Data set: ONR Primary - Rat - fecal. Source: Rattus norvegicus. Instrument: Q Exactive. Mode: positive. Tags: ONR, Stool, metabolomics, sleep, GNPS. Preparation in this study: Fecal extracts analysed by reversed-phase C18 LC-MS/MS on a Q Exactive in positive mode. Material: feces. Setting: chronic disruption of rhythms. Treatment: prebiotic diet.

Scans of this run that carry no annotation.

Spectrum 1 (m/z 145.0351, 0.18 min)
weak, ≤ 25 %:
62.929 / 97.008 / 102.970 / 103.956
strong, > 25 %:
84.960 / 121.966 / 122.019

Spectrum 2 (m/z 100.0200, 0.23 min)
weak, ≤ 25 %:
56.965 / 58.954 / 59.999 / 78.009 / 83.014 / 95.019
strong, > 25 %:
58.998 / 77.009 / 82.014

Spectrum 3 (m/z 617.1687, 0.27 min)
weak, ≤ 25 %:
158.997 / 170.997 / 173.012 / 185.012 / 203.022 / 291.038 / 309.049
strong, > 25 %:
293.053 / 311.064 / 617.168

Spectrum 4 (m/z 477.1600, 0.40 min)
weak, ≤ 25 %:
70.898 / 129.103 / 310.665 / 347.353 / 367.122
strong, > 25 %:
477.158

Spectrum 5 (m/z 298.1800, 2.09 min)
weak, ≤ 25 %:
104.025 / 118.026 / 198.783 / 287.755
strong, > 25 %:
97.076 / 197.129

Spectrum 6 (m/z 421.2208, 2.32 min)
weak, ≤ 25 %:
63.984 / 66.885 / 67.922 / 86.096 / 403.207
strong, > 25 %:
421.220

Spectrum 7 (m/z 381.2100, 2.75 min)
strong, > 25 %:
68.956 / 70.065 / 86.097 / 160.184 / 268.126

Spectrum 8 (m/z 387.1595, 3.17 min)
weak, ≤ 25 %:
138.091 / 166.086 / 181.105 / 208.097 / 244.105 / 245.165 / 290.112 / 305.186
strong, > 25 %:
180.102

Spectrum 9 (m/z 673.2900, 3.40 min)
weak, ≤ 25 %:
180.102 / 271.144 / 285.160 / 345.177 / 469.257 / 548.208 / 673.294
strong, > 25 %:
343.166 / 344.173

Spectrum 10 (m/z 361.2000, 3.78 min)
weak, ≤ 25 %:
361.199
strong, > 25 %:
319.188 / 320.191

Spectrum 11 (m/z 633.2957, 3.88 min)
weak, ≤ 25 %:
119.020 / 140.068 / 236.060 / 254.070 / 422.437 / 484.495 / 633.293
strong, > 25 %:
383.128 / 401.137 / 508.208

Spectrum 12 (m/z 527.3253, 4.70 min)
weak, ≤ 25 %:
66.016 / 150.091 / 343.219 / 370.214 / 388.226 / 402.238 / 475.053
strong, > 25 %:
342.219 / 384.228 / 527.331

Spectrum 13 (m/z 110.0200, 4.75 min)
weak, ≤ 25 %:
67.055 / 77.999 / 88.004 / 96.009
strong, > 25 %:
87.004

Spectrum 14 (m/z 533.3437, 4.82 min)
weak, ≤ 25 %:
194.860 / 313.993 / 379.837 / 515.338
strong, > 25 %:
533.342

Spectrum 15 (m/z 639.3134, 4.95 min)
weak, ≤ 25 %:
72.047 / 91.912 / 211.063 / 236.290 / 337.150 / 358.236 / 492.085
strong, > 25 %:
212.066 / 224.066 / 335.135

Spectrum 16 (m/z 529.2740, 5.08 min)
weak, ≤ 25 %:
197.079 / 361.236 / 407.170 / 433.265 / 488.246 / 511.341
strong, > 25 %:
355.188 / 411.199 / 429.209 / 447.220

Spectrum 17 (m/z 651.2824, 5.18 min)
weak, ≤ 25 %:
333.127 / 347.106 / 359.106 / 366.122 / 429.849 / 472.191 / 501.084 / 651.288
strong, > 25 %:
180.102 / 365.117

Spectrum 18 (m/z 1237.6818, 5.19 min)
weak, ≤ 25 %:
148.073 / 212.066 / 327.168 / 349.150 / 619.352 / 641.331
strong, > 25 %:
202.084 / 224.066 / 315.167 / 337.150

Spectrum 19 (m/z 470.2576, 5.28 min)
weak, ≤ 25 %:
81.070 / 109.102 / 109.908 / 157.102 / 386.820 / 448.244
strong, > 25 %:
429.231 / 447.242

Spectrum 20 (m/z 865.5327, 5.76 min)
weak, ≤ 25 %:
437.264 / 474.243
strong, > 25 %:
80.948 / 473.241

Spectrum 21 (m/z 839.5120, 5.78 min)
weak, ≤ 25 %:
91.910 / 91.915 / 131.927 / 200.062 / 250.019 / 409.184 / 426.000 / 427.193
strong, > 25 %:
411.198 / 429.208

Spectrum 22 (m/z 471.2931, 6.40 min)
weak, ≤ 25 %:
50.982 / 73.008 / 76.013 / 130.072 / 192.172 / 243.237
strong, > 25 %:
471.293

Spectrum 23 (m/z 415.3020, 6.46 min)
weak, ≤ 25 %:
51.057 / 64.978 / 90.977
strong, > 25 %:
115.037 / 415.303

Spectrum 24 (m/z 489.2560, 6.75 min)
weak, ≤ 25 %:
66.052 / 82.945 / 90.977 / 93.998 / 166.048 / 265.951 / 328.914 / 422.273 / 489.257
strong, > 25 %:
421.269

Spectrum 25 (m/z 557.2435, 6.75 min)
weak, ≤ 25 %:
60.924 / 125.965 / 158.964 / 192.063 / 422.271 / 557.248
strong, > 25 %:
90.977 / 421.269 / 489.258

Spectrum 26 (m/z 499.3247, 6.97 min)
weak, ≤ 25 %:
90.977 / 114.944 / 158.964 / 187.111 / 226.952 / 328.947
strong, > 25 %:
499.323

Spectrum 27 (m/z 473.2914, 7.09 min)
weak, ≤ 25 %:
63.999 / 269.190 / 315.196
strong, > 25 %:
64.978 / 187.112 / 200.952

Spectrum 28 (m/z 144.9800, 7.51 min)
weak, ≤ 25 %:
62.930 / 103.956 / 144.982
strong, > 25 %:
121.966

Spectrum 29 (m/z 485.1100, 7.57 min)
weak, ≤ 25 %:
141.135 / 160.178 / 245.083 / 338.356 / 385.074
strong, > 25 %:
485.113

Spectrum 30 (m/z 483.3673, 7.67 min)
weak, ≤ 25 %:
64.978 / 71.104 / 90.977
strong, > 25 %:
115.037 / 483.368

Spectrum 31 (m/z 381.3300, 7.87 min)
weak, ≤ 25 %:
145.043 / 214.211 / 255.256
strong, > 25 %:
129.048 / 381.330

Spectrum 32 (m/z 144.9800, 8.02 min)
weak, ≤ 25 %:
62.929 / 103.956 / 144.982
strong, > 25 %:
121.966

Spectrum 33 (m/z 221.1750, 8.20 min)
weak, ≤ 25 %:
53.967 / 58.066 / 113.964 / 131.975 / 136.073 / 150.089
strong, > 25 %:
81.019 / 94.026 / 138.959 / 156.969

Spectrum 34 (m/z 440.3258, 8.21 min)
weak, ≤ 25 %:
90.971 / 90.977 / 130.032 / 158.034 / 158.964 / 305.280 / 357.385 / 384.079
strong, > 25 %:
440.326

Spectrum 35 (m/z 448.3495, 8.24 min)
weak, ≤ 25 %:
74.083 / 192.140 / 205.123 / 294.852 / 329.170 / 355.271
strong, > 25 %:
90.977 / 151.076 / 152.079 / 191.107

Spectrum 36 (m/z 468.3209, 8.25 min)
weak, ≤ 25 %:
119.011 / 123.002 / 131.908 / 172.049 / 173.056 / 213.089 / 319.260 / 320.263 / 336.669
strong, > 25 %:
468.321

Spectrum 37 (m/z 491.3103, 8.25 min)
weak, ≤ 25 %:
67.991 / 90.977 / 147.149 / 198.095 / 214.915 / 218.924 / 341.244 / 391.689
strong, > 25 %:
491.311

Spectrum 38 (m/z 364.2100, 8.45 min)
weak, ≤ 25 %:
90.977 / 251.081 / 252.090 / 253.097 / 266.100 / 350.199 / 364.215
strong, > 25 %:
265.097

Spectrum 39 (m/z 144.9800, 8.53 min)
weak, ≤ 25 %:
62.929 / 103.956 / 144.982
strong, > 25 %:
121.966

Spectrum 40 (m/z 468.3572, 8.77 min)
weak, ≤ 25 %:
186.065 / 187.070 / 305.281 / 306.285
strong, > 25 %:
468.358

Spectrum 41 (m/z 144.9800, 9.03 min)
weak, ≤ 25 %:
62.929 / 103.956 / 144.982
strong, > 25 %:
121.966

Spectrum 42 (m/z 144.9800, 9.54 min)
weak, ≤ 25 %:
62.930 / 103.956 / 144.982
strong, > 25 %:
121.966

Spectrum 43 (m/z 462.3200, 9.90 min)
weak, ≤ 25 %:
90.977 / 251.081 / 252.088 / 264.088 / 364.210
strong, > 25 %:
363.207 / 462.323

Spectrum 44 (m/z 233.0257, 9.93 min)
weak, ≤ 25 %:
105.004 / 129.891 / 200.793 / 230.183
strong, > 25 %:
87.977 / 104.008 / 147.014

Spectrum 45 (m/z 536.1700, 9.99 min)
weak, ≤ 25 %:
73.047 / 91.057 / 149.045 / 195.970 / 239.094 / 281.050 / 300.062 / 344.977
strong, > 25 %:
167.056 / 299.062

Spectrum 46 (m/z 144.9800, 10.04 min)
weak, ≤ 25 %:
62.929 / 103.956 / 144.982
strong, > 25 %:
121.966

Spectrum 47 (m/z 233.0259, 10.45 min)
weak, ≤ 25 %:
105.004 / 133.858
strong, > 25 %:
87.977 / 104.008 / 147.014

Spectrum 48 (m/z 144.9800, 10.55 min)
weak, ≤ 25 %:
62.930 / 103.956 / 144.982
strong, > 25 %:
121.966

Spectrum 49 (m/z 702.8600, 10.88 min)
weak, ≤ 25 %:
89.124 / 91.913 / 195.245 / 264.871 / 294.940 / 350.389 / 362.927
strong, > 25 %:
90.977 / 158.965 / 226.952

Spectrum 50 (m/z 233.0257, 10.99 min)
weak, ≤ 25 %:
53.916 / 72.914 / 74.896 / 105.004 / 147.014 / 204.114
strong, > 25 %:
87.977 / 104.008

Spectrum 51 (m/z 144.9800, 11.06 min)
weak, ≤ 25 %:
62.930 / 103.956 / 144.982
strong, > 25 %:
121.966

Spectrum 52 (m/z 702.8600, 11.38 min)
weak, ≤ 25 %:
65.993 / 362.927 / 556.237 / 589.570 / 591.398 / 611.311
strong, > 25 %:
90.977 / 158.964 / 226.952

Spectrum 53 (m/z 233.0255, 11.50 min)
weak, ≤ 25 %:
105.004
strong, > 25 %:
87.977 / 104.008 / 147.015

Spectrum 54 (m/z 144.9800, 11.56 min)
weak, ≤ 25 %:
62.930 / 103.956 / 144.982
strong, > 25 %:
121.966

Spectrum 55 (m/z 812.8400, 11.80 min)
weak, ≤ 25 %:
90.977 / 158.964 / 226.951 / 336.926 / 404.916
strong, > 25 %:
64.978 / 200.952
